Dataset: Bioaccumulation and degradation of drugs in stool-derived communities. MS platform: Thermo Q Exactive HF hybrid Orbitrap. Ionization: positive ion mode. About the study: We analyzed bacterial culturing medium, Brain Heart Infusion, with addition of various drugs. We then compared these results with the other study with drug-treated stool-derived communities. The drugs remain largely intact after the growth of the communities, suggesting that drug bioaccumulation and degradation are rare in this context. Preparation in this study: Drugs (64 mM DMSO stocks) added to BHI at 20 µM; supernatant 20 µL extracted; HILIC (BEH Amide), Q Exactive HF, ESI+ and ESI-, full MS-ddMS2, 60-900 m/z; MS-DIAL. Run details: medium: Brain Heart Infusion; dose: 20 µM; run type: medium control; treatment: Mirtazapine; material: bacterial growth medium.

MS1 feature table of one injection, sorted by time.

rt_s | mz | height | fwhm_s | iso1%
123 | 417.2494 | 3.9e5 | 3 | -
123 | 228.1230 | 3.6e5 | 3 | -
123 | 378.2389 | 2.9e6 | 3 | 23
123 | 60.0449 | 2.9e6 | 12 | -
123 | 452.2505 | 1.7e6 | 5 | 20
123 | 445.2446 | 1.0e6 | 4 | 55
123 | 496.3238 | 8.2e5 | 3 | 21
123 | 303.1338 | 7.9e5 | 3 | -
123 | 401.2759 | 7.0e5 | 5 | 22
123 | 126.0775 | 5.1e5 | 3 | -
123 | 523.3609 | 4.9e5 | 2 | -
123 | 225.1599 | 3.5e5 | 2 | -
123 | 208.1082 | 3.4e5 | 2 | -
124 | 498.3287 | 1.8e6 | 3 | 22
124 | 249.0905 | 1.3e6 | 3 | -
124 | 228.0979 | 7.0e5 | 2 | -
124 | 324.1456 | 5.4e5 | 2 | -
124 | 245.1131 | 3.7e5 | 3 | -
124 | 180.1019 | 3.6e5 | 4 | -
124 | 211.1442 | 2.6e6 | 2 | -
124 | 268.1292 | 2.0e6 | 2 | 14
124 | 213.1233 | 1.0e6 | 4 | -
124 | 392.1817 | 6.5e5 | 2 | -
124 | 101.0712 | 6.4e5 | 8 | -
124 | 233.0591 | 5.6e5 | 4 | -
124 | 678.4191 | 4.6e5 | 2 | 52
124 | 128.0707 | 4.6e5 | 19 | -
124 | 684.3718 | 4.2e5 | 2 | 41
124 | 157.0972 | 3.8e5 | 4 | -
124 | 240.1231 | 3.7e5 | 3 | -
124 | 301.2485 | 3.7e5 | 2 | -
124 | 435.2604 | 3.6e5 | 3 | -
124 | 316.1866 | 3.3e5 | 5 | -
125 | 171.1128 | 2.8e6 | 3 | -
125 | 140.0706 | 2.7e6 | 3 | -
125 | 113.0712 | 1.8e6 | 3 | -
125 | 155.1179 | 1.4e6 | 2 | -
125 | 232.1181 | 1.2e6 | 3 | -
125 | 282.1925 | 1.1e6 | 2 | -
125 | 151.0866 | 1.1e6 | 3 | -
125 | 176.0918 | 8.6e5 | 4 | -
125 | 415.2915 | 8.1e5 | 4 | 26
125 | 359.2080 | 7.5e5 | 3 | -
125 | 154.1087 | 6.3e5 | 2 | -
125 | 150.0661 | 4.8e5 | 2 | -
125 | 273.1444 | 4.8e5 | 3 | -
125 | 377.1456 | 2.3e6 | 2 | 15
125 | 210.1126 | 1.5e6 | 3 | -
125 | 106.0865 | 1.3e6 | 2 | -
125 | 174.1238 | 1.1e6 | 3 | -
125 | 239.0849 | 1.0e6 | 3 | -
125 | 270.2176 | 8.7e5 | 3 | -
125 | 238.1187 | 8.5e5 | 3 | -
125 | 532.3132 | 6.6e5 | 3 | -
125 | 285.1554 | 6.5e5 | 2 | -
125 | 172.1080 | 5.8e5 | 5 | -
125 | 158.0812 | 5.8e5 | 5 | -
125 | 708.4302 | 4.3e5 | 3 | 49
125 | 243.0797 | 4.0e5 | 3 | -
125 | 126.0915 | 3.6e5 | 3 | -
125 | 314.0917 | 4.2e6 | 2 | 10
125 | 273.1267 | 2.6e6 | 3 | 12
125 | 319.1655 | 1.3e6 | 3 | 19
125 | 172.0968 | 1.0e6 | 3 | -
125 | 143.1179 | 7.5e5 | 3 | -
125 | 251.1394 | 7.5e5 | 3 | -
125 | 414.2234 | 7.0e5 | 3 | -
126 | 388.2919 | 1.3e6 | 4 | 25
126 | 176.1281 | 1.1e6 | 2 | -
126 | 252.1820 | 1.1e6 | 2 | -
126 | 337.2234 | 8.5e5 | 3 | -
126 | 147.0765 | 6.8e5 | 2 | -
126 | 304.2022 | 4.4e5 | 2 | -
126 | 226.1545 | 6.0e5 | 2 | -
127 | 485.3449 | 4.3e6 | 2 | 19
127 | 269.0882 | 4.3e6 | 3 | 12
127 | 231.1164 | 4.0e6 | 8 | -
127 | 564.3510 | 2.9e6 | 2 | 33
127 | 293.1723 | 2.2e6 | 2 | -
127 | 215.1391 | 1.4e6 | 2 | -
127 | 213.0872 | 1.3e6 | 3 | -
127 | 234.1119 | 1.3e6 | 2 | -
127 | 159.1128 | 1.2e6 | 2 | -
127 | 199.1441 | 1.2e6 | 5 | -
127 | 739.4131 | 9.6e5 | 2 | -
127 | 301.2231 | 8.1e5 | 1 | -
127 | 447.2603 | 7.3e5 | 8 | -
127 | 247.1290 | 7.3e5 | 4 | -
127 | 465.2475 | 5.6e5 | 2 | -
127 | 280.1659 | 5.4e5 | 4 | -
127 | 266.1653 | 5.3e5 | 3 | -
127 | 400.2917 | 5.2e5 | 4 | -
127 | 215.0850 | 4.6e5 | 3 | -
127 | 81.0458 | 4.1e5 | 2 | -
127 | 134.1177 | 3.7e5 | 2 | -
127 | 419.2323 | 3.3e5 | 4 | -
127 | 407.2387 | 3.7e6 | 3 | 23
127 | 110.0715 | 2.4e6 | 2 | -
127 | 503.2000 | 2.3e6 | 2 | -
127 | 257.1006 | 2.0e6 | 2 | -
127 | 443.2504 | 1.9e6 | 2 | 33
127 | 562.3347 | 1.7e6 | 2 | 33
127 | 256.2022 | 1.7e6 | 2 | -
127 | 271.1649 | 1.3e6 | 3 | -
127 | 576.3502 | 1.2e6 | 2 | -
127 | 207.1239 | 1.0e6 | 3 | -
127 | 449.2739 | 9.5e5 | 2 | -
127 | 218.1389 | 8.6e5 | 2 | -
127 | 790.4129 | 7.8e5 | 7 | 54
127 | 205.0970 | 7.0e5 | 3 | -
127 | 217.1081 | 6.5e5 | 2 | -
127 | 123.0555 | 5.7e5 | 2 | -
127 | 665.3059 | 5.4e5 | 2 | -
127 | 249.1602 | 4.9e5 | 4 | -
127 | 650.3347 | 4.9e5 | 4 | -
128 | 238.1915 | 2.4e6 | 3 | -
128 | 282.1924 | 1.3e6 | 2 | -
128 | 673.3191 | 1.2e6 | 2 | -
128 | 287.1711 | 1.1e6 | 2 | -
128 | 150.0774 | 1.0e6 | 2 | -
128 | 386.2760 | 8.6e5 | 4 | -
128 | 431.2321 | 8.3e5 | 5 | -
128 | 69.7046 | 8.1e5 | 3 | -
128 | 482.2970 | 5.7e5 | 2 | -
128 | 233.1032 | 5.5e5 | 2 | -
128 | 314.1789 | 5.2e5 | 5 | -
128 | 156.8351 | 5.1e5 | 3 | -
128 | 459.2630 | 4.8e5 | 5 | -
128 | 162.1027 | 4.3e5 | 4 | -
128 | 245.1286 | 3.7e5 | 3 | -
128 | 305.1500 | 3.4e5 | 2 | -
128 | 512.3442 | 4.4e5 | 2 | -
128 | 140.0898 | 4.3e6 | 2 | -
128 | 357.2286 | 4.0e6 | 2 | 23
128 | 195.1606 | 2.9e6 | 2 | -
128 | 324.1456 | 2.8e6 | 2 | -
128 | 169.0972 | 2.5e6 | 3 | -
128 | 207.1130 | 1.1e6 | 3 | -
128 | 649.3317 | 9.6e5 | 4 | -
128 | 350.2071 | 6.8e5 | 4 | -
128 | 544.3136 | 6.6e5 | 2 | -
128 | 271.1897 | 6.0e5 | 2 | -
128 | 159.0917 | 5.1e5 | 2 | -
128 | 185.0920 | 4.7e5 | 4 | -
128 | 538.2754 | 4.5e5 | 2 | -
128 | 685.3641 | 3.5e5 | 2 | -
128 | 119.0898 | 3.4e5 | 5 | -
129 | 304.1767 | 4.3e6 | 2 | 15
129 | 83.0496 | 3.3e6 | 2 | -
129 | 224.1758 | 2.6e6 | 2 | -
129 | 344.1818 | 1.6e6 | 2 | -
129 | 214.1072 | 8.0e5 | 4 | -
129 | 67.5473 | 7.5e5 | 2 | -
129 | 273.1447 | 5.8e5 | 5 | -
129 | 67.5485 | 5.5e5 | 2 | -
129 | 364.2231 | 4.3e5 | 2 | -
129 | 226.1184 | 4.0e5 | 3 | -
129 | 297.1267 | 2.1e6 | 2 | 22
129 | 528.2486 | 1.5e6 | 2 | -
129 | 754.4497 | 6.5e5 | 2 | 56
129 | 275.1056 | 5.8e5 | 2 | -
129 | 176.0818 | 4.5e5 | 2 | -
129 | 238.1552 | 3.5e5 | 5 | -
129 | 604.3005 | 3.4e5 | 2 | -
130 | 293.1720 | 3.2e6 | 2 | -
130 | 294.1672 | 2.2e6 | 2 | -
130 | 326.1710 | 1.2e6 | 7 | -
130 | 335.0438 | 1.2e6 | 3 | -
130 | 202.1550 | 1.0e6 | 3 | -
130 | 273.0747 | 9.7e5 | 2 | -
130 | 479.2865 | 9.3e5 | 3 | -
130 | 346.1609 | 7.5e5 | 2 | -
130 | 680.3978 | 6.8e5 | 3 | -
130 | 484.3131 | 5.7e5 | 2 | -
130 | 297.1811 | 4.7e5 | 3 | -
130 | 516.2851 | 3.2e5 | 2 | -
130 | 725.3983 | 3.3e6 | 2 | 43
130 | 257.1007 | 2.0e6 | 2 | -
130 | 235.0566 | 1.7e6 | 1 | -
130 | 117.1024 | 1.1e6 | 2 | -
130 | 550.3349 | 8.9e5 | 3 | -
130 | 529.2424 | 7.8e5 | 2 | -
130 | 673.4033 | 7.1e5 | 2 | -
130 | 217.1545 | 7.0e5 | 3 | -
130 | 546.3269 | 5.3e5 | 3 | -
130 | 102.0916 | 4.8e5 | 10 | -
130 | 273.2174 | 4.7e5 | 2 | -
130 | 497.3447 | 4.5e5 | 4 | -
130 | 253.1184 | 4.3e5 | 5 | -
130 | 271.1402 | 4.1e5 | 4 | -
130 | 524.3444 | 2.3e6 | 4 | 33
130 | 126.0663 | 1.2e6 | 3 | -
130 | 76.0761 | 1.1e6 | 3 | -
130 | 549.3395 | 1.1e6 | 2 | -
130 | 158.0965 | 8.2e5 | 2 | -
130 | 513.2684 | 8.0e5 | 2 | -
130 | 374.2762 | 6.6e5 | 3 | -
131 | 221.1034 | 2.4e6 | 2 | -
131 | 386.1684 | 2.3e6 | 2 | -
131 | 581.3660 | 1.5e6 | 3 | 30
131 | 173.1284 | 1.4e6 | 4 | -
131 | 229.1548 | 1.2e6 | 5 | -
131 | 657.3972 | 1.2e6 | 3 | 28
131 | 631.3207 | 1.1e6 | 2 | -
131 | 732.4659 | 1.0e6 | 2 | -
131 | 422.2397 | 9.1e5 | 3 | -
131 | 170.0812 | 5.3e5 | 4 | -
131 | 279.1590 | 3.2e5 | 5 | -
131 | 276.1708 | 4.2e6 | 2 | -
131 | 282.1562 | 1.2e6 | 3 | -
131 | 225.1597 | 1.2e6 | 2 | -
131 | 305.1498 | 1.1e6 | 2 | -
131 | 399.2596 | 9.6e5 | 7 | 22
131 | 315.1917 | 9.3e5 | 2 | -
131 | 433.2447 | 8.0e5 | 5 | 38
131 | 60.5459 | 6.0e5 | 3 | -
131 | 401.2761 | 5.5e5 | 4 | -
131 | 616.3815 | 5.2e5 | 3 | -
131 | 243.1835 | 4.9e5 | 2 | -
131 | 60.5469 | 4.5e5 | 3 | -
131 | 314.1475 | 4.5e5 | 14 | -
131 | 145.0972 | 3.8e5 | 2 | -
131 | 334.1400 | 3.7e5 | 2 | -
131 | 724.4017 | 3.4e5 | 3 | -
131 | 580.3114 | 3.3e5 | 2 | -
132 | 360.1950 | 2.7e6 | 7 | 21
132 | 207.0878 | 2.6e6 | 3 | -
132 | 303.1061 | 2.0e6 | 2 | -
132 | 638.3875 | 1.6e6 | 2 | 38
132 | 259.1652 | 9.3e5 | 2 | -
132 | 602.3664 | 8.6e5 | 3 | -
132 | 413.2754 | 7.3e5 | 4 | -
132 | 399.2732 | 6.8e5 | 2 | -
132 | 228.0689 | 4.9e5 | 2 | -
132 | 349.1758 | 4.6e5 | 3 | -
132 | 436.2190 | 3.2e5 | 2 | -
132 | 213.1234 | 4.3e6 | 2 | 11
132 | 229.0642 | 4.2e6 | 2 | -
132 | 115.0868 | 3.2e6 | 2 | -
132 | 376.1605 | 1.7e6 | 2 | -
132 | 153.0540 | 1.6e6 | 2 | -
132 | 181.0972 | 1.4e6 | 3 | -
132 | 548.2582 | 1.3e6 | 2 | -
132 | 461.3335 | 1.3e6 | 2 | 27
132 | 378.1658 | 1.1e6 | 2 | -
132 | 210.1602 | 1.1e6 | 2 | -
132 | 355.1614 | 8.0e5 | 2 | -
132 | 491.2332 | 7.9e5 | 4 | 29
132 | 170.0925 | 7.2e5 | 2 | -
132 | 172.9564 | 6.9e5 | 3 | -
132 | 317.1709 | 6.8e5 | 2 | -
132 | 321.1449 | 6.3e5 | 2 | -
132 | 210.1352 | 6.1e5 | 2 | -
132 | 618.3615 | 5.9e5 | 2 | -
132 | 519.2931 | 5.9e5 | 2 | -
132 | 477.2711 | 5.8e5 | 5 | 29
132 | 419.1902 | 5.7e5 | 2 | -
132 | 289.2236 | 5.5e5 | 2 | -
132 | 314.2074 | 4.7e5 | 2 | -
132 | 240.1230 | 4.4e5 | 2 | -
132 | 414.1874 | 4.2e5 | 4 | -
132 | 298.1145 | 3.6e5 | 2 | -
132 | 394.1763 | 3.6e5 | 2 | -
132 | 286.1759 | 3.3e5 | 5 | -
133 | 455.2617 | 3.5e6 | 2 | 21
133 | 251.1140 | 3.4e6 | 2 | -
133 | 404.1330 | 2.7e6 | 2 | -
133 | 185.1285 | 2.7e6 | 2 | -
133 | 239.1390 | 1.9e6 | 3 | -
133 | 225.0871 | 1.8e6 | 2 | -
133 | 604.3455 | 1.8e6 | 2 | 35
133 | 240.1707 | 1.7e6 | 2 | -
133 | 258.1087 | 1.6e6 | 2 | -
133 | 271.1652 | 1.6e6 | 2 | -
133 | 236.1758 | 1.5e6 | 2 | -
133 | 335.1458 | 1.4e6 | 2 | -
133 | 88.0761 | 1.3e6 | 2 | -
133 | 268.1041 | 1.2e6 | 2 | -
133 | 346.2338 | 1.1e6 | 3 | 23
133 | 140.0819 | 1.1e6 | 2 | -
133 | 428.2503 | 1.1e6 | 2 | -
133 | 358.2084 | 8.8e5 | 2 | -
133 | 185.0921 | 8.4e5 | 2 | -
133 | 182.0812 | 8.3e5 | 3 | -
133 | 547.2977 | 8.2e5 | 3 | 36
133 | 232.1676 | 8.0e5 | 4 | -
133 | 414.2348 | 8.0e5 | 2 | -
133 | 126.0551 | 8.0e5 | 28 | -
133 | 302.1710 | 7.9e5 | 3 | -
133 | 351.2027 | 7.5e5 | 2 | -
133 | 441.2231 | 7.3e5 | 4 | -
133 | 259.1291 | 6.7e5 | 3 | -
133 | 241.1547 | 6.3e5 | 4 | -
133 | 99.3006 | 6.3e5 | 2 | -
133 | 379.1978 | 5.9e5 | 2 | -
133 | 145.1336 | 5.8e5 | 2 | -
133 | 279.1009 | 5.8e5 | 2 | -
133 | 507.2087 | 5.5e5 | 5 | -
133 | 350.2075 | 5.1e5 | 3 | -
133 | 250.1187 | 5.0e5 | 4 | -
133 | 415.2189 | 4.9e5 | 3 | -
133 | 99.3027 | 4.8e5 | 2 | -
133 | 62.0357 | 4.5e5 | 2 | -
133 | 228.1346 | 4.2e5 | 2 | -
133 | 189.1234 | 4.1e5 | 4 | -
133 | 720.3817 | 4.0e5 | 2 | 56
133 | 264.2435 | 3.8e5 | 2 | -
133 | 373.2447 | 3.6e5 | 5 | -
133 | 335.1600 | 3.3e5 | 2 | -
133 | 689.4346 | 2.6e6 | 3 | 40
133 | 358.1429 | 2.4e6 | 3 | 15
133 | 209.1285 | 1.4e6 | 3 | -
133 | 484.3130 | 8.7e5 | 2 | -
133 | 429.2346 | 8.6e5 | 2 | -
133 | 235.1440 | 7.9e5 | 3 | -
133 | 258.1336 | 7.6e5 | 3 | -
133 | 232.1291 | 7.1e5 | 2 | -
133 | 236.0588 | 4.5e5 | 4 | -
133 | 132.5721 | 4.2e5 | 2 | -
133 | 368.2180 | 4.1e5 | 5 | -
133 | 322.1395 | 4.0e5 | 2 | -
133 | 183.0764 | 3.9e5 | 2 | -
133 | 188.1394 | 3.8e5 | 2 | -
133 | 274.1397 | 3.6e5 | 2 | -
133 | 273.1559 | 3.6e5 | 2 | -
133 | 132.5752 | 3.3e5 | 2 | -
133 | 298.2278 | 3.2e5 | 2 | -
133 | 235.0747 | 1.7e6 | 3 | -
133 | 225.1235 | 1.5e6 | 3 | -
133 | 345.2211 | 1.3e6 | 3 | 42
133 | 193.0972 | 7.1e5 | 2 | -
133 | 199.1078 | 4.7e5 | 3 | -
133 | 653.3393 | 4.2e5 | 3 | -
133 | 483.2869 | 3.8e5 | 2 | -
133 | 291.1339 | 3.8e5 | 2 | -
133 | 136.0758 | 3.3e5 | 5 | -
134 | 344.1816 | 2.7e6 | 2 | -
134 | 419.2322 | 2.0e6 | 2 | 20
134 | 233.1034 | 2.0e6 | 2 | -
134 | 203.1292 | 1.0e6 | 2 | -
134 | 257.1498 | 6.0e5 | 4 | -
134 | 343.1877 | 3.8e6 | 2 | 13
134 | 338.1822 | 2.4e6 | 2 | 15
134 | 329.1499 | 1.2e6 | 2 | -
134 | 317.1819 | 9.0e5 | 4 | -
134 | 474.2349 | 7.5e5 | 3 | -
134 | 228.1233 | 6.2e5 | 2 | -
134 | 162.0761 | 5.6e5 | 4 | -
134 | 226.1183 | 4.9e5 | 4 | -
134 | 171.1129 | 4.3e5 | 4 | -
135 | 711.0700 | 2.2e6 | 2 | -
135 | 715.0641 | 2.1e6 | 3 | -
135 | 717.0611 | 1.2e6 | 2 | -
135 | 709.0728 | 1.2e6 | 2 | -
135 | 719.0580 | 6.3e5 | 2 | -
135 | 446.0541 | 5.5e5 | 2 | -
135 | 338.0503 | 4.5e5 | 2 | -
135 | 340.0476 | 4.0e5 | 2 | -
135 | 499.0571 | 4.0e5 | 3 | -
135 | 334.1399 | 3.9e5 | 2 | -
135 | 713.0672 | 2.6e6 | 3 | -
135 | 157.1084 | 1.1e6 | 3 | -
135 | 63.7901 | 6.3e5 | 2 | -
135 | 229.0833 | 6.2e5 | 2 | -
135 | 202.0823 | 2.4e6 | 2 | -
135 | 132.0656 | 2.1e6 | 3 | -
135 | 160.1081 | 2.0e6 | 3 | -
135 | 247.1079 | 2.0e6 | 2 | -
135 | 146.0812 | 1.2e6 | 3 | -
135 | 375.1911 | 1.2e6 | 2 | -
135 | 185.0556 | 1.0e6 | 2 | -
135 | 253.0295 | 8.5e5 | 2 | -
136 | 336.1919 | 1.4e6 | 4 | -
136 | 159.1241 | 9.6e5 | 2 | -
136 | 371.1929 | 7.7e5 | 2 | -
136 | 264.1457 | 7.1e5 | 4 | -
136 | 332.1275 | 6.7e5 | 2 | -
136 | 213.0868 | 5.1e5 | 1 | -
136 | 261.1276 | 4.4e5 | 2 | -
136 | 130.0500 | 3.8e5 | 5 | -
136 | 493.2291 | 3.5e5 | 2 | -
136 | 141.1023 | 4.1e6 | 2 | -
136 | 210.1005 | 2.6e6 | 2 | -
136 | 273.1917 | 2.2e6 | 2 | -
136 | 490.2762 | 1.8e6 | 2 | -
136 | 84.9116 | 1.5e6 | 2 | -
136 | 199.0713 | 1.3e6 | 3 | -
136 | 288.1556 | 1.1e6 | 2 | -
136 | 235.1438 | 8.8e5 | 2 | -
136 | 110.0716 | 8.0e5 | 1 | -
136 | 321.1556 | 7.4e5 | 1 | -
136 | 427.2066 | 7.3e5 | 2 | -
136 | 223.1075 | 7.0e5 | 2 | -
136 | 249.1236 | 6.3e5 | 2 | -
136 | 86.9090 | 4.9e5 | 3 | -
136 | 374.1379 | 4.4e5 | 2 | -
136 | 496.2761 | 4.3e5 | 3 | -
136 | 180.1019 | 3.3e5 | 4 | -
137 | 242.1864 | 4.1e6 | 2 | -
137 | 227.1391 | 3.5e6 | 2 | -
